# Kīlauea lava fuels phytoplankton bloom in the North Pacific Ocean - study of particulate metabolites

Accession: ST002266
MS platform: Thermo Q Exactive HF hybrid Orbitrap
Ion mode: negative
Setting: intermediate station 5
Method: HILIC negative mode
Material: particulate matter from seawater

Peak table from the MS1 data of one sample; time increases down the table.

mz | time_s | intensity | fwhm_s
283.630 | 1156 | 9.7e4 | 190
60.947 | 1157 | 1.5e5 | 12
125.899 | 1159 | 3.1e5 | 68
65.013 | 1159 | 2.6e5 | 7
61.027 | 1159 | 2.0e5 | 28
82.040 | 1159 | 1.1e5 | 9
105.045 | 1159 | 9.1e4 | 8
139.937 | 1159 | 5.1e4 | 6
60.973 | 1160 | 1.5e5 | 65
60.869 | 1160 | 3.0e5 | 5
116.933 | 1161 | 2.1e5 | 291
94.963 | 1162 | 1.6e5 | 97
218.970 | 1162 | 8.5e4 | 41
193.973 | 1162 | 7.3e4 | 7
164.939 | 1164 | 1.7e5 | 62
60.974 | 1164 | 1.2e5 | 22
134.960 | 1164 | 9.3e4 | 15
61.017 | 1165 | 1.8e5 | 28
61.009 | 1165 | 1.2e5 | 36
76.997 | 1165 | 7.0e4 | 12
148.112 | 1165 | 6.1e4 | 14
96.976 | 1165 | 5.2e4 | 9
60.967 | 1166 | 1.4e5 | 20
135.982 | 1166 | 9.8e4 | 30
89.023 | 1166 | 7.7e4 | 6
143.070 | 1166 | 5.4e4 | 10
111.936 | 1166 | 5.3e4 | 6
139.937 | 1167 | 7.9e4 | 5
311.897 | 1168 | 8.9e4 | 6
91.029 | 1170 | 2.5e5 | 6
120.056 | 1170 | 1.2e5 | 23
131.035 | 1170 | 1.1e5 | 7
60.976 | 1171 | 8.9e4 | 5
191.975 | 1172 | 2.0e5 | 229
61.036 | 1172 | 1.6e5 | 13
237.125 | 1172 | 1.1e5 | 27
98.966 | 1172 | 7.9e4 | 58
94.956 | 1172 | 5.6e4 | 7
60.957 | 1172 | 1.9e5 | 59
199.170 | 1172 | 7.2e4 | 12
60.957 | 1173 | 1.3e5 | 9
212.834 | 1173 | 6.5e4 | 8
227.713 | 1174 | 1.1e5 | 12
165.019 | 1174 | 7.7e4 | 13
214.081 | 1175 | 2.4e5 | 16
161.979 | 1175 | 6.9e4 | 10
81.045 | 1176 | 9.9e4 | 16
61.011 | 1177 | 1.2e5 | 24
171.138 | 1177 | 8.3e4 | 10
133.017 | 1177 | 7.8e4 | 30
178.915 | 1179 | 8.2e4 | 6
318.859 | 1180 | 9.7e4 | 12
350.868 | 1180 | 6.1e4 | 5
87.008 | 1182 | 8.0e4 | 30
94.956 | 1182 | 8.0e4 | 8
134.960 | 1182 | 7.6e4 | 32
61.011 | 1183 | 8.8e4 | 4
61.027 | 1184 | 1.8e5 | 6
121.051 | 1184 | 1.4e5 | 6
228.070 | 1184 | 9.0e4 | 15
270.066 | 1184 | 8.4e4 | 30
61.017 | 1185 | 2.3e5 | 12
60.966 | 1185 | 1.3e5 | 6
249.971 | 1185 | 8.5e4 | 12
234.947 | 1185 | 8.3e4 | 5
129.091 | 1186 | 1.1e5 | 121
212.834 | 1186 | 6.8e4 | 17
250.923 | 1188 | 8.3e4 | 7
85.028 | 1188 | 6.0e4 | 13
114.935 | 1189 | 3.3e5 | 7
65.013 | 1189 | 1.4e5 | 19
161.979 | 1189 | 8.9e4 | 18
211.282 | 1189 | 6.6e4 | 6
174.941 | 1190 | 2.0e5 | 9
60.947 | 1190 | 1.3e5 | 5
138.019 | 1190 | 5.9e4 | 4
61.008 | 1191 | 1.3e5 | 38
61.009 | 1191 | 9.5e4 | 32
98.024 | 1191 | 9.0e4 | 32
99.925 | 1191 | 9.0e4 | 38
171.138 | 1193 | 1.1e5 | 30
95.979 | 1193 | 9.9e4 | 45
152.035 | 1193 | 5.0e4 | 7
114.935 | 1195 | 3.1e5 | 6
129.055 | 1195 | 6.2e4 | 6
96.976 | 1196 | 5.8e4 | 8
60.869 | 1196 | 3.0e5 | 7
120.056 | 1196 | 2.2e5 | 5
61.027 | 1196 | 2.2e5 | 28
118.040 | 1196 | 1.9e5 | 10
131.035 | 1196 | 1.9e5 | 4
90.009 | 1196 | 1.6e5 | 6
105.045 | 1196 | 1.4e5 | 10
130.040 | 1196 | 1.3e5 | 10
122.035 | 1196 | 1.3e5 | 6
136.939 | 1196 | 7.1e4 | 13
156.000 | 1197 | 1.3e5 | 75
228.070 | 1197 | 9.6e4 | 27
139.937 | 1197 | 7.3e4 | 9
95.024 | 1197 | 5.9e4 | 4
60.979 | 1198 | 9.4e4 | 10
108.936 | 1198 | 5.7e4 | 7
68.013 | 1199 | 1.6e5 | 28
92.024 | 1199 | 1.4e5 | 18
136.051 | 1199 | 1.2e5 | 10
61.002 | 1200 | 2.6e5 | 13
249.971 | 1200 | 1.0e5 | 20
138.913 | 1200 | 6.2e4 | 6
103.988 | 1201 | 1.6e5 | 88
60.980 | 1201 | 1.5e5 | 9
60.976 | 1201 | 1.2e5 | 25
234.947 | 1201 | 7.6e4 | 15
157.011 | 1201 | 7.2e4 | 15
60.967 | 1202 | 1.6e5 | 11
112.985 | 1202 | 7.2e4 | 17
172.976 | 1202 | 6.3e4 | 6
143.107 | 1204 | 2.6e5 | 108
101.023 | 1204 | 1.2e5 | 35
60.947 | 1204 | 9.6e4 | 4
60.973 | 1205 | 1.5e5 | 36
117.018 | 1205 | 1.0e5 | 4
214.080 | 1207 | 2.5e5 | 88
214.832 | 1207 | 1.1e5 | 83
363.871 | 1207 | 8.8e4 | 4
161.979 | 1207 | 7.5e4 | 7
194.905 | 1208 | 6.8e4 | 6
138.019 | 1209 | 6.7e4 | 25
165.019 | 1210 | 6.4e4 | 6
214.081 | 1211 | 2.4e5 | 8
139.937 | 1212 | 6.2e4 | 9
61.002 | 1213 | 3.4e5 | 5
192.972 | 1213 | 2.3e5 | 258
227.712 | 1213 | 1.2e5 | 5
148.051 | 1214 | 1.3e5 | 37
82.029 | 1214 | 1.2e5 | 8
136.939 | 1214 | 6.3e4 | 12
348.913 | 1215 | 5.3e4 | 14
326.876 | 1218 | 9.1e4 | 6
61.010 | 1219 | 1.2e5 | 40
249.971 | 1220 | 7.4e4 | 15
132.056 | 1220 | 2.7e5 | 15
145.051 | 1220 | 1.5e5 | 6
120.056 | 1220 | 9.4e4 | 10
320.885 | 1220 | 6.6e4 | 7
60.957 | 1221 | 2.3e5 | 64
118.040 | 1221 | 1.4e5 | 6
60.974 | 1221 | 1.1e5 | 35
98.966 | 1221 | 1.1e5 | 43
130.040 | 1221 | 8.9e4 | 6
60.947 | 1222 | 1.3e5 | 9
227.709 | 1223 | 1.3e5 | 30
129.055 | 1223 | 7.4e4 | 19
194.905 | 1224 | 7.7e4 | 14
172.976 | 1224 | 6.7e4 | 9
95.979 | 1225 | 9.3e4 | 6
256.237 | 1225 | 6.0e4 | 13
112.985 | 1225 | 5.9e4 | 15
94.956 | 1226 | 5.0e4 | 7
133.017 | 1227 | 7.9e4 | 26
121.040 | 1227 | 7.7e4 | 6
145.051 | 1228 | 3.0e5 | 4
68.013 | 1228 | 3.0e5 | 6
61.017 | 1228 | 2.6e5 | 15
91.029 | 1228 | 2.5e5 | 5
132.056 | 1228 | 2.5e5 | 5
92.024 | 1228 | 2.1e5 | 8
60.967 | 1228 | 1.7e5 | 20
136.051 | 1228 | 1.6e5 | 9
121.051 | 1228 | 1.5e5 | 13
228.070 | 1228 | 9.4e4 | 7
82.040 | 1228 | 8.9e4 | 6
87.008 | 1228 | 7.3e4 | 15
109.941 | 1229 | 1.2e5 | 26
98.024 | 1229 | 1.0e5 | 17
258.911 | 1229 | 8.7e4 | 8
61.010 | 1230 | 1.5e5 | 15
312.897 | 1230 | 6.0e4 | 13
184.937 | 1231 | 9.3e4 | 120
327.875 | 1231 | 9.0e4 | 6
61.004 | 1232 | 1.2e5 | 21
60.977 | 1232 | 9.0e4 | 6
134.960 | 1232 | 7.2e4 | 25
212.834 | 1233 | 8.3e4 | 9
139.937 | 1236 | 7.2e4 | 6
86.024 | 1237 | 8.4e4 | 7
199.170 | 1237 | 7.6e4 | 14
64.000 | 1239 | 8.0e4 | 7
89.023 | 1239 | 7.9e4 | 13
258.911 | 1239 | 6.5e4 | 17
61.027 | 1240 | 1.8e5 | 14
61.003 | 1240 | 1.8e5 | 12
131.035 | 1240 | 1.5e5 | 6
82.029 | 1240 | 1.4e5 | 8
81.045 | 1240 | 1.1e5 | 10
228.070 | 1240 | 9.9e4 | 17
194.905 | 1240 | 7.0e4 | 11
65.013 | 1241 | 1.7e5 | 15
61.008 | 1241 | 1.3e5 | 52
136.051 | 1241 | 8.8e4 | 10
166.952 | 1241 | 6.5e4 | 7
123.055 | 1243 | 8.3e4 | 9
61.027 | 1243 | 1.7e5 | 5
237.125 | 1243 | 1.1e5 | 18
212.834 | 1243 | 7.4e4 | 9
129.055 | 1243 | 7.3e4 | 18
348.881 | 1243 | 6.3e4 | 6
156.942 | 1243 | 5.3e4 | 10
60.957 | 1244 | 1.4e5 | 6
125.899 | 1247 | 3.0e5 | 68
60.947 | 1247 | 1.4e5 | 18
61.036 | 1247 | 1.3e5 | 30
114.935 | 1248 | 3.4e5 | 12
149.962 | 1248 | 2.1e5 | 135
60.976 | 1248 | 1.3e5 | 9
249.971 | 1248 | 9.5e4 | 8
121.051 | 1249 | 2.1e5 | 16
120.056 | 1249 | 2.1e5 | 5
122.035 | 1249 | 1.8e5 | 6
118.040 | 1249 | 1.8e5 | 6
171.067 | 1249 | 1.6e5 | 24
157.051 | 1249 | 1.4e5 | 12
222.930 | 1250 | 1.5e5 | 79
162.976 | 1250 | 1.0e5 | 110
117.928 | 1250 | 8.8e4 | 31
60.967 | 1251 | 1.5e5 | 16
208.950 | 1251 | 1.5e5 | 15
112.985 | 1251 | 6.6e4 | 10
61.027 | 1252 | 1.7e5 | 11
218.970 | 1252 | 9.9e4 | 30
61.008 | 1252 | 9.7e4 | 25
105.935 | 1253 | 2.2e5 | 125
138.019 | 1253 | 5.9e4 | 6
118.965 | 1254 | 3.2e5 | 102
60.973 | 1254 | 1.2e5 | 33
270.066 | 1254 | 9.6e4 | 44
250.923 | 1254 | 8.0e4 | 14
214.833 | 1254 | 7.7e4 | 30
87.008 | 1254 | 7.0e4 | 11
114.935 | 1255 | 3.3e5 | 6
107.024 | 1255 | 1.1e5 | 17
237.125 | 1255 | 8.5e4 | 30
78.958 | 1255 | 6.9e4 | 8
271.901 | 1255 | 6.5e4 | 6
89.023 | 1255 | 6.1e4 | 7
150.066 | 1257 | 1.0e5 | 11
145.051 | 1258 | 2.1e5 | 23
65.013 | 1258 | 1.8e5 | 7
156.000 | 1259 | 1.3e5 | 21
61.008 | 1259 | 1.3e5 | 23
363.871 | 1260 | 9.8e4 | 11
348.881 | 1260 | 7.1e4 | 7
199.170 | 1261 | 9.1e4 | 7
136.979 | 1261 | 7.4e4 | 8
99.925 | 1261 | 6.5e4 | 6
207.953 | 1262 | 1.4e5 | 16
194.906 | 1263 | 5.3e4 | 7
114.935 | 1264 | 3.3e5 | 20
122.035 | 1264 | 1.3e5 | 19
112.985 | 1264 | 7.3e4 | 4
129.055 | 1264 | 6.7e4 | 7
133.017 | 1264 | 5.0e4 | 5
86.024 | 1265 | 7.5e4 | 6
107.043 | 1265 | 5.9e4 | 16
60.947 | 1266 | 1.5e5 | 6
327.875 | 1266 | 9.8e4 | 10
96.008 | 1266 | 4.7e4 | 7
60.869 | 1267 | 2.8e5 | 6
61.017 | 1267 | 1.8e5 | 6
60.973 | 1267 | 1.5e5 | 15
61.011 | 1267 | 1.4e5 | 22
161.979 | 1267 | 9.0e4 | 28
132.056 | 1267 | 3.1e5 | 13
148.051 | 1267 | 2.2e5 | 14
136.051 | 1267 | 1.7e5 | 15
123.055 | 1267 | 1.4e5 | 13
163.062 | 1267 | 1.4e5 | 11
95.024 | 1267 | 1.3e5 | 11
81.045 | 1267 | 1.3e5 | 16
134.035 | 1267 | 1.2e5 | 7
150.066 | 1267 | 1.1e5 | 11
130.040 | 1267 | 1.0e5 | 14
134.960 | 1268 | 9.3e4 | 30
172.976 | 1269 | 6.7e4 | 9
95.979 | 1270 | 8.3e4 | 53
283.630 | 1270 | 7.9e4 | 23
212.873 | 1270 | 7.4e4 | 23
212.835 | 1271 | 6.5e4 | 8
249.971 | 1272 | 9.6e4 | 16
311.898 | 1272 | 7.8e4 | 11
138.019 | 1272 | 6.9e4 | 6
61.027 | 1273 | 1.9e5 | 26
60.975 | 1273 | 1.3e5 | 15
61.017 | 1275 | 1.8e5 | 10
214.832 | 1275 | 1.1e5 | 18
61.036 | 1276 | 1.4e5 | 17
271.901 | 1277 | 9.1e4 | 10
234.947 | 1278 | 9.1e4 | 18
160.979 | 1279 | 3.4e5 | 75
176.956 | 1279 | 2.7e5 | 35
270.066 | 1279 | 9.6e4 | 12
129.055 | 1279 | 6.6e4 | 7
92.024 | 1281 | 2.9e5 | 5
227.707 | 1281 | 1.1e5 | 9
61.009 | 1281 | 1.0e5 | 13
161.979 | 1281 | 9.2e4 | 12
111.019 | 1281 | 7.1e4 | 9
117.928 | 1281 | 6.0e4 | 5
133.017 | 1281 | 5.7e4 | 5
99.925 | 1283 | 5.9e4 | 9
111.936 | 1283 | 4.5e4 | 6
61.027 | 1284 | 1.8e5 | 9
60.947 | 1284 | 1.6e5 | 6
227.710 | 1285 | 1.4e5 | 54
61.011 | 1286 | 1.3e5 | 12
140.965 | 1286 | 1.1e5 | 11
96.976 | 1286 | 7.3e4 | 5
107.933 | 1287 | 1.0e5 | 30
112.985 | 1289 | 9.8e4 | 16
139.937 | 1289 | 9.0e4 | 11
61.002 | 1290 | 2.6e5 | 7
207.953 | 1290 | 1.3e5 | 4
157.051 | 1291 | 3.2e5 | 6
159.067 | 1291 | 2.7e5 | 5
